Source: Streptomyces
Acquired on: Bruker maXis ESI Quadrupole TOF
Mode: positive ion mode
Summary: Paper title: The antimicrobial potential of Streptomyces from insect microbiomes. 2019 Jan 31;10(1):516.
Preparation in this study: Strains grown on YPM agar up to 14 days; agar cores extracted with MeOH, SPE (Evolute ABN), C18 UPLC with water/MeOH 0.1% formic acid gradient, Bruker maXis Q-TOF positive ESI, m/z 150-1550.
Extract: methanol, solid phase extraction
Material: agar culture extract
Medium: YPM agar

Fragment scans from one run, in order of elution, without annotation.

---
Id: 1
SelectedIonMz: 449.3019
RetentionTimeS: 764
mz: [174.955, 337.176, 338.181, 374.220, 377.210, 378.213, 392.232, 393.236, 394.239]
intensity: [4, 14, 5, 4, 15, 5, 100, 40, 6]

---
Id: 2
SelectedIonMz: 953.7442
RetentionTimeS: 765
mz: [158.966, 226.952, 297.299, 953.744]
intensity: [5, 7, 5, 100]

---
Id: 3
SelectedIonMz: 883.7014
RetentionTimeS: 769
mz: [200.954, 226.952, 301.210, 411.188, 881.433, 881.704, 883.702]
intensity: [6, 5, 3, 5, 3, 29, 100]

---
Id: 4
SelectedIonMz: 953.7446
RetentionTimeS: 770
mz: [193.055, 200.954, 297.298, 311.317, 529.426, 953.744]
intensity: [3, 6, 4, 4, 4, 100]

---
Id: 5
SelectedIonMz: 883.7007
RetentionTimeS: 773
mz: [200.952, 226.953, 301.212, 411.188, 881.705, 883.700]
intensity: [5, 4, 3, 3, 33, 100]

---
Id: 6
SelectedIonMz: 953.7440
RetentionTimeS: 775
mz: [158.965, 226.952, 237.080, 297.297, 298.300, 411.185, 953.744]
intensity: [3, 5, 5, 2, 4, 3, 100]

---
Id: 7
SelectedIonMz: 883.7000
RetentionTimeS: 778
mz: [158.967, 200.955, 226.952, 881.706, 883.701]
intensity: [2, 3, 4, 28, 100]

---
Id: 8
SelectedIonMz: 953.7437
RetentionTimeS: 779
mz: [158.966, 200.953, 226.952, 297.296, 329.322, 381.395, 445.329, 529.429, 953.744]
intensity: [2, 3, 4, 4, 2, 2, 2, 2, 100]

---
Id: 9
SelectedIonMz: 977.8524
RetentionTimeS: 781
mz: [226.953, 336.928, 938.859, 940.876, 977.854]
intensity: [7, 5, 5, 3, 100]

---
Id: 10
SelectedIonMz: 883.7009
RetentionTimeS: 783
mz: [200.953, 226.950, 413.266, 414.270, 431.359, 881.703, 883.701]
intensity: [4, 3, 8, 2, 3, 37, 100]

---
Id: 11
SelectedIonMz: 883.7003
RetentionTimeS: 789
mz: [158.966, 200.953, 226.953, 773.666, 881.703, 883.701]
intensity: [4, 4, 2, 2, 42, 100]

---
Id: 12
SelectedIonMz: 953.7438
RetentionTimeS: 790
mz: [158.966, 179.003, 193.053, 226.952, 237.081, 297.297, 311.312, 445.333, 529.430, 530.424, 949.815, 950.821, 951.566, 953.743]
intensity: [1, 2, 3, 3, 2, 5, 1, 2, 2, 1, 3, 2, 4, 100]

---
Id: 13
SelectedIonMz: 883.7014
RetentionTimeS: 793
mz: [158.967, 200.952, 226.953, 783.691, 881.704, 883.701]
intensity: [3, 2, 2, 2, 36, 100]

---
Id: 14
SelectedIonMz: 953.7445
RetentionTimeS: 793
mz: [158.966, 200.952, 226.952, 237.080, 263.096, 277.148, 297.296, 311.311, 329.320, 336.927, 431.279, 445.331, 519.313, 529.429, 530.429, 697.615, 949.813, 953.744]
intensity: [2, 1, 2, 2, 1, 2, 2, 2, 1, 1, 1, 2, 2, 1, 2, 2, 2, 100]

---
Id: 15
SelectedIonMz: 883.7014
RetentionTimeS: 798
mz: [310.930, 329.242, 336.927, 352.913, 378.914, 397.231, 413.217, 439.216, 445.375, 457.376, 458.380, 465.214, 677.490, 783.688, 881.702, 883.702]
intensity: [2, 6, 2, 3, 2, 3, 3, 4, 4, 5, 3, 3, 2, 2, 46, 100]

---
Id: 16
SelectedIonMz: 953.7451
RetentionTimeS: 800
mz: [200.954, 203.130, 226.952, 237.080, 297.296, 310.927, 311.316, 315.309, 397.230, 439.216, 445.336, 445.373, 697.607, 949.828, 951.819, 953.745]
intensity: [2, 1, 2, 2, 2, 2, 2, 1, 2, 2, 2, 2, 2, 2, 1, 100]

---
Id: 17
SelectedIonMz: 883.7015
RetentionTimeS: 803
mz: [158.966, 200.953, 226.952, 783.689, 881.704, 883.701]
intensity: [2, 5, 2, 5, 41, 100]

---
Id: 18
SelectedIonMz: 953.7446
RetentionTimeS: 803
mz: [174.952, 179.002, 200.953, 226.951, 237.078, 297.297, 311.312, 315.308, 439.218, 445.334, 531.430, 549.193, 950.821, 953.743]
intensity: [1, 2, 3, 3, 2, 4, 1, 2, 1, 1, 1, 2, 2, 100]

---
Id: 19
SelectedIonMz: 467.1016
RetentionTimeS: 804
mz: [147.068, 149.067, 190.943, 207.033, 208.035, 209.030, 324.986, 325.986, 326.984, 329.242, 341.018, 342.018, 343.015, 344.018, 359.030, 361.027, 465.231, 467.101]
intensity: [3, 3, 3, 3, 2, 3, 2, 5, 4, 6, 6, 19, 13, 4, 3, 2, 4, 100]

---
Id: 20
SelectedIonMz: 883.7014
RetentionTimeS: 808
mz: [226.953, 441.301, 459.389, 460.397, 520.393, 771.666, 772.672, 881.703, 883.702]
intensity: [2, 2, 2, 3, 1, 2, 2, 35, 100]

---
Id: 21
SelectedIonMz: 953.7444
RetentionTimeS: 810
mz: [179.003, 193.055, 200.954, 226.955, 237.082, 277.149, 297.296, 311.310, 315.308, 431.283, 441.293, 446.337, 530.432, 716.632, 949.825, 951.879, 953.745]
intensity: [2, 1, 1, 1, 4, 1, 3, 1, 1, 1, 1, 1, 2, 1, 1, 1, 100]

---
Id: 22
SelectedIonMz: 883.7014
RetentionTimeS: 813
mz: [200.953, 226.954, 771.667, 783.684, 881.705, 883.701]
intensity: [2, 2, 2, 2, 29, 100]

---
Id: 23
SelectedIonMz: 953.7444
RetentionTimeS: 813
mz: [179.004, 193.018, 193.055, 200.953, 226.951, 237.079, 238.080, 254.017, 277.147, 297.298, 298.299, 311.311, 329.322, 381.389, 445.333, 529.427, 950.825, 953.744]
intensity: [2, 2, 1, 2, 2, 6, 2, 1, 1, 4, 2, 3, 1, 2, 2, 3, 2, 100]

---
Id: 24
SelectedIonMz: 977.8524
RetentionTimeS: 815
mz: [200.954, 226.953, 441.299, 937.867, 938.867, 939.867, 940.862, 977.854]
intensity: [4, 5, 2, 3, 3, 2, 3, 100]

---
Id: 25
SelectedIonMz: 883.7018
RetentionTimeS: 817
mz: [174.954, 200.953, 342.906, 529.432, 546.865, 783.683, 881.703, 883.700]
intensity: [1, 2, 1, 2, 1, 2, 33, 100]

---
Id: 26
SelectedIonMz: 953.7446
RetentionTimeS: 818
mz: [179.001, 194.055, 200.954, 207.070, 226.951, 237.080, 238.081, 239.078, 297.296, 298.303, 311.100, 311.313, 431.281, 445.332, 603.477, 949.823, 951.826, 953.744]
intensity: [2, 1, 1, 2, 3, 18, 4, 2, 3, 2, 2, 1, 2, 2, 1, 2, 1, 100]

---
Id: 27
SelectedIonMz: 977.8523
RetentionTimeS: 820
mz: [158.965, 179.003, 226.950, 937.868, 938.865, 939.864, 974.711, 977.853]
intensity: [3, 2, 3, 3, 3, 4, 2, 100]

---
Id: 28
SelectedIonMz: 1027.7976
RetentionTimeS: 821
mz: [200.954, 226.951, 237.079, 1025.802, 1027.799]
intensity: [11, 9, 4, 45, 100]

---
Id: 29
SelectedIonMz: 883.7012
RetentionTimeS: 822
mz: [200.954, 226.953, 478.879, 520.393, 546.871, 771.676, 772.674, 783.690, 881.705, 883.702]
intensity: [1, 3, 1, 2, 1, 2, 2, 1, 34, 100]

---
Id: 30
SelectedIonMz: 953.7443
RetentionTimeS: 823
mz: [163.062, 193.055, 200.955, 207.070, 226.955, 237.080, 238.081, 239.077, 277.147, 297.298, 311.099, 311.313, 529.428, 530.430, 532.427, 698.611, 950.823, 953.745]
intensity: [1, 1, 2, 1, 1, 30, 6, 3, 2, 3, 1, 3, 2, 2, 1, 1, 1, 100]

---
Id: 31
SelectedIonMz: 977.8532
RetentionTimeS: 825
mz: [179.005, 226.954, 504.884, 572.868, 937.859, 938.866, 939.860, 940.862, 975.837, 977.855]
intensity: [2, 2, 2, 2, 3, 4, 3, 2, 2, 100]

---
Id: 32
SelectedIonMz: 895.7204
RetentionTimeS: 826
mz: [158.964, 226.951, 441.298, 473.403, 783.691, 784.689, 785.691, 786.691, 895.722]
intensity: [4, 9, 6, 4, 16, 13, 12, 5, 100]

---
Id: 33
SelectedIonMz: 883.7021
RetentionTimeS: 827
mz: [200.953, 216.944, 226.952, 473.408, 474.410, 783.689, 881.705, 883.701]
intensity: [2, 1, 5, 3, 1, 1, 37, 100]

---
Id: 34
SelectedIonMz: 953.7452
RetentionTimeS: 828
mz: [158.965, 179.003, 193.055, 200.954, 226.953, 237.080, 238.082, 297.299, 298.302, 311.311, 312.313, 445.335, 473.406, 474.410, 529.428, 531.428, 697.609, 953.745]
intensity: [2, 2, 1, 2, 2, 9, 3, 4, 2, 2, 1, 1, 2, 2, 2, 1, 1, 100]

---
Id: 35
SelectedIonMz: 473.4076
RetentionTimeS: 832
mz: [147.069, 158.964, 200.954, 207.034, 208.035, 209.028, 221.085, 222.086, 225.044, 281.052, 282.051, 295.105, 299.063, 473.406]
intensity: [16, 3, 11, 29, 4, 3, 25, 5, 5, 19, 4, 5, 5, 100]

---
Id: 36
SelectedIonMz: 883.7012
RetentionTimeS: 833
mz: [158.964, 200.956, 226.950, 445.337, 473.406, 474.413, 519.388, 783.698, 881.705, 883.701]
intensity: [2, 3, 2, 2, 1, 1, 2, 2, 38, 100]

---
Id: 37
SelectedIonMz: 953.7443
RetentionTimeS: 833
mz: [179.001, 193.054, 194.997, 200.953, 226.951, 237.080, 238.082, 253.018, 267.036, 297.299, 311.314, 312.311, 445.335, 473.411, 529.427, 951.722, 953.744]
intensity: [1, 2, 1, 3, 4, 3, 2, 1, 1, 2, 1, 1, 2, 1, 2, 1, 100]

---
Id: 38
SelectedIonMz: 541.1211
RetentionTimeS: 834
mz: [147.068, 148.068, 149.065, 207.033, 221.085, 281.051, 282.052, 283.049, 284.050, 299.062, 300.063, 326.966, 327.966, 328.964, 342.018, 343.015, 417.034, 541.120]
intensity: [7, 2, 2, 2, 2, 18, 14, 11, 3, 2, 2, 3, 4, 4, 2, 2, 2, 100]

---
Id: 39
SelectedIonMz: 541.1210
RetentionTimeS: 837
mz: [147.068, 148.068, 207.033, 221.085, 281.051, 282.052, 283.049, 284.049, 299.061, 300.062, 326.966, 327.965, 328.963, 341.018, 342.017, 416.037, 417.035, 541.120]
intensity: [4, 2, 2, 2, 17, 12, 9, 2, 2, 1, 2, 3, 3, 2, 1, 1, 2, 100]

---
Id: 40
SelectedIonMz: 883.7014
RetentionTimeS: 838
mz: [200.954, 226.958, 326.917, 478.877, 546.868, 771.668, 773.672, 783.695, 881.705, 883.701]
intensity: [3, 2, 1, 1, 1, 1, 2, 2, 34, 100]

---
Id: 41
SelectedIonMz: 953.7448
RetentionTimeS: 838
mz: [158.966, 179.002, 193.054, 200.956, 226.953, 237.081, 297.297, 298.300, 311.314, 445.336, 529.430, 530.430, 951.729, 953.746]
intensity: [1, 1, 1, 1, 1, 2, 2, 2, 1, 1, 1, 1, 1, 100]

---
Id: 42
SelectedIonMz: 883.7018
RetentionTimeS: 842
mz: [193.054, 200.953, 226.951, 336.926, 772.664, 783.688, 881.704, 883.701]
intensity: [1, 2, 3, 1, 1, 2, 38, 100]

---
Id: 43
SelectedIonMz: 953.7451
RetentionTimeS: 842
mz: [158.966, 179.002, 180.004, 226.954, 237.080, 238.080, 297.298, 298.298, 299.295, 311.313, 381.387, 432.280, 445.332, 529.425, 530.429, 949.821, 951.876, 953.745]
intensity: [1, 2, 1, 2, 2, 1, 2, 2, 1, 2, 1, 1, 2, 2, 2, 1, 1, 100]

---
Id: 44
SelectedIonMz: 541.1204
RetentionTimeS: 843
mz: [147.069, 148.069, 200.953, 207.036, 221.084, 223.066, 281.052, 282.052, 283.049, 284.049, 299.061, 326.966, 328.963, 342.020, 343.018, 416.035, 417.033, 541.120]
intensity: [7, 2, 12, 2, 5, 2, 23, 14, 12, 4, 2, 3, 3, 3, 2, 2, 4, 100]

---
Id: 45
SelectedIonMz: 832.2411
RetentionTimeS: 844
mz: [147.068, 207.033, 221.085, 222.086, 267.000, 281.052, 282.053, 283.049, 299.062, 326.966, 341.018, 342.018, 355.070, 356.070, 357.068, 400.984, 415.036, 429.089]
intensity: [17, 13, 50, 7, 13, 58, 13, 6, 6, 6, 23, 6, 100, 29, 15, 7, 14, 9]

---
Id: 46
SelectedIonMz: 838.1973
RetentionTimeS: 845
mz: [147.068, 207.033, 221.085, 222.087, 223.083, 266.999, 281.051, 282.052, 283.049, 341.017, 342.019, 343.016, 355.070, 356.070, 357.068, 358.069, 415.035, 838.196]
intensity: [9, 7, 23, 7, 8, 7, 26, 11, 13, 8, 5, 5, 37, 23, 21, 6, 6, 100]

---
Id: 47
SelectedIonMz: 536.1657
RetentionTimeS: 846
mz: [147.068, 190.943, 207.034, 221.086, 222.085, 223.064, 265.023, 281.051, 282.051, 283.051, 299.061, 300.059, 324.983, 326.966, 327.965, 341.017, 415.038, 416.035]
intensity: [30, 8, 7, 18, 9, 10, 8, 100, 32, 16, 13, 7, 6, 21, 7, 22, 15, 7]

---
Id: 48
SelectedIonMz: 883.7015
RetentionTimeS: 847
mz: [158.966, 200.954, 226.955, 478.878, 520.388, 529.423, 783.686, 881.704, 883.701]
intensity: [2, 1, 1, 1, 2, 2, 2, 36, 100]

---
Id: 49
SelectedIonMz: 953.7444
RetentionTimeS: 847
mz: [179.002, 193.056, 200.954, 226.951, 237.080, 277.148, 297.297, 298.302, 311.312, 330.329, 445.331, 529.426, 530.429, 531.429, 547.437, 698.620, 951.826, 953.745]
intensity: [1, 1, 2, 3, 2, 1, 3, 1, 3, 1, 1, 1, 1, 1, 1, 1, 1, 100]

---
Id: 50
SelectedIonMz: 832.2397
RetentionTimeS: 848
mz: [147.068, 207.034, 221.085, 222.086, 267.000, 281.052, 282.052, 283.049, 299.062, 326.966, 341.018, 342.018, 355.070, 356.070, 357.068, 400.986, 415.037, 429.089]
intensity: [15, 14, 52, 9, 18, 55, 14, 9, 7, 5, 25, 6, 100, 35, 14, 7, 14, 7]

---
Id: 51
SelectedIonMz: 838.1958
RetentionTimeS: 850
mz: [147.068, 207.032, 221.085, 222.085, 223.082, 266.999, 281.052, 282.052, 283.049, 341.017, 342.018, 343.015, 355.069, 356.070, 357.068, 415.037, 416.038, 838.196]
intensity: [7, 8, 23, 11, 8, 6, 25, 12, 11, 11, 8, 7, 42, 22, 17, 7, 6, 100]

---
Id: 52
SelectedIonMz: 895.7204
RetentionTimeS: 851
mz: [158.966, 200.954, 226.953, 352.918, 783.691, 784.691, 785.692, 895.721]
intensity: [7, 5, 9, 4, 12, 12, 10, 100]

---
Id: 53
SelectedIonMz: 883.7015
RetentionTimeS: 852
mz: [226.952, 445.334, 519.394, 773.667, 783.689, 881.705, 883.702]
intensity: [2, 1, 1, 1, 2, 35, 100]

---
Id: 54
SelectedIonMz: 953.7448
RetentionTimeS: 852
mz: [174.954, 179.002, 193.017, 194.054, 200.953, 226.952, 297.297, 298.299, 311.312, 315.308, 381.391, 445.331, 529.432, 530.431, 531.430, 949.826, 950.829, 953.745]
intensity: [1, 1, 1, 1, 2, 2, 3, 3, 1, 1, 1, 1, 1, 2, 1, 1, 1, 100]

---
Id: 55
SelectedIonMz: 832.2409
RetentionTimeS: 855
mz: [147.068, 207.033, 221.084, 222.085, 223.083, 266.999, 281.052, 282.052, 283.047, 341.018, 342.018, 355.070, 356.071, 357.068, 400.987, 415.036, 416.036, 429.088]
intensity: [13, 14, 42, 8, 6, 12, 49, 13, 6, 26, 8, 100, 31, 17, 10, 23, 8, 6]

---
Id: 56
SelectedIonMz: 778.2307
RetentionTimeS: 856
mz: [147.068, 148.069, 207.033, 208.034, 209.031, 221.085, 222.086, 223.083, 225.043, 239.096, 281.052, 282.052, 283.049, 295.104, 296.106, 297.101, 355.069, 778.230]
intensity: [20, 9, 50, 23, 13, 85, 41, 28, 9, 10, 32, 20, 21, 20, 10, 12, 9, 100]

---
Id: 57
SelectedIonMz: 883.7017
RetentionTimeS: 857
mz: [158.965, 200.953, 226.952, 478.881, 519.386, 538.403, 772.675, 783.691, 881.705, 883.702]
intensity: [1, 1, 2, 2, 2, 1, 3, 2, 43, 100]

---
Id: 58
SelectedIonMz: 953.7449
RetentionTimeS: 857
mz: [179.002, 193.018, 200.953, 226.951, 237.080, 277.145, 297.298, 298.301, 311.313, 445.337, 446.337, 529.424, 530.430, 546.870, 547.437, 697.620, 949.821, 953.744]
intensity: [2, 1, 2, 2, 1, 1, 2, 1, 1, 1, 1, 1, 1, 1, 1, 2, 1, 100]

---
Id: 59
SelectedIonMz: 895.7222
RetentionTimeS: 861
mz: [158.966, 200.954, 783.687, 784.693, 785.690, 786.710, 895.721]
intensity: [4, 6, 9, 11, 7, 4, 100]

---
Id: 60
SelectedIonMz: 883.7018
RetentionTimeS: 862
mz: [179.001, 200.953, 226.952, 478.882, 519.389, 520.389, 547.441, 773.664, 783.682, 881.705, 882.172, 883.703]
intensity: [1, 2, 2, 1, 2, 2, 1, 1, 2, 36, 1, 100]

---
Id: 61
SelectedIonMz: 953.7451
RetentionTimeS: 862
mz: [158.964, 179.002, 226.952, 277.145, 297.298, 298.300, 311.313, 432.287, 445.335, 529.426, 531.429, 547.444, 697.619, 698.614, 771.671, 949.823, 951.825, 953.746]
intensity: [1, 2, 2, 2, 3, 1, 2, 1, 2, 1, 2, 1, 1, 1, 1, 1, 1, 100]

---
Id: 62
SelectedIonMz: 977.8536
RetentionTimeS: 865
mz: [200.952, 226.952, 937.860, 938.860, 939.864, 940.865, 977.854]
intensity: [3, 4, 3, 5, 3, 2, 100]

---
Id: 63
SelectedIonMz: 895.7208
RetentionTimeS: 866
mz: [158.965, 200.952, 226.952, 420.904, 783.692, 784.690, 785.694, 786.691, 895.721]
intensity: [7, 7, 11, 5, 9, 20, 11, 7, 100]

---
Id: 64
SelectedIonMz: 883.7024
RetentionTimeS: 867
mz: [158.967, 174.956, 200.953, 226.954, 519.385, 520.388, 771.671, 772.674, 881.706, 883.702]
intensity: [2, 1, 2, 1, 2, 1, 1, 2, 35, 100]

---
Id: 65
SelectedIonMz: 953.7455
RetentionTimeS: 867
mz: [179.002, 180.001, 193.054, 200.954, 226.953, 267.035, 277.153, 297.297, 311.312, 312.313, 445.334, 478.879, 529.426, 530.427, 531.431, 591.934, 949.821, 953.746]
intensity: [2, 1, 1, 2, 1, 1, 1, 5, 3, 1, 2, 1, 2, 2, 1, 1, 1, 100]

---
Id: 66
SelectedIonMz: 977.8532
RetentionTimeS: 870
mz: [200.953, 226.952, 938.860, 939.857, 977.853]
intensity: [3, 5, 4, 2, 100]

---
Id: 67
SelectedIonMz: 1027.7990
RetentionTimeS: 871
mz: [200.954, 226.952, 297.298, 883.709, 1023.862, 1025.803, 1027.798]
intensity: [8, 7, 6, 4, 4, 57, 100]

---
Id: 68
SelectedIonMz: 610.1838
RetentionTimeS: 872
mz: [147.068, 221.085, 222.086, 266.999, 268.000, 268.997, 281.051, 282.052, 283.049, 285.010, 299.062, 326.966, 355.070, 356.071, 357.067, 400.984, 401.984, 415.036]
intensity: [12, 47, 8, 59, 10, 6, 41, 9, 6, 6, 6, 8, 100, 25, 15, 22, 7, 8]

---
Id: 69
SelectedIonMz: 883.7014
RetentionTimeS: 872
mz: [158.965, 200.952, 226.952, 546.863, 771.665, 772.680, 773.672, 783.690, 881.705, 883.701]
intensity: [1, 2, 2, 1, 2, 1, 1, 1, 39, 100]

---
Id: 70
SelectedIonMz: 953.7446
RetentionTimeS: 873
mz: [158.967, 179.001, 193.054, 200.953, 226.952, 237.078, 264.095, 297.297, 298.300, 311.314, 312.316, 315.308, 529.426, 530.432, 603.482, 698.620, 951.877, 953.745]
intensity: [2, 1, 1, 2, 1, 2, 1, 5, 1, 2, 2, 1, 1, 2, 1, 1, 2, 100]

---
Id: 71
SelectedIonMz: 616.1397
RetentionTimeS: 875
mz: [147.069, 221.086, 222.086, 223.082, 267.000, 267.999, 268.997, 269.996, 281.051, 282.052, 283.050, 355.071, 356.071, 357.067, 358.070, 402.979, 403.983, 616.140]
intensity: [5, 13, 7, 5, 15, 9, 12, 4, 10, 8, 9, 12, 14, 19, 7, 5, 5, 100]

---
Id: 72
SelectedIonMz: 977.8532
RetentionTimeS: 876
mz: [200.952, 226.954, 937.858, 938.864, 939.861, 977.854]
intensity: [2, 2, 5, 4, 3, 100]

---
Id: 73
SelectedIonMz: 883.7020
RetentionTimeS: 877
mz: [158.965, 200.953, 216.941, 226.952, 410.890, 529.425, 771.667, 772.672, 773.674, 783.687, 790.676, 881.705, 883.701]
intensity: [2, 2, 2, 4, 1, 1, 2, 2, 1, 3, 2, 38, 100]

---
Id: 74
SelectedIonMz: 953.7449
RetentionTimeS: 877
mz: [158.967, 174.953, 179.003, 193.055, 200.954, 277.147, 297.296, 298.298, 311.312, 312.318, 315.308, 431.282, 445.334, 446.338, 447.334, 529.431, 531.428, 953.744]
intensity: [1, 1, 2, 1, 1, 1, 4, 2, 2, 1, 1, 2, 2, 1, 1, 3, 1, 100]
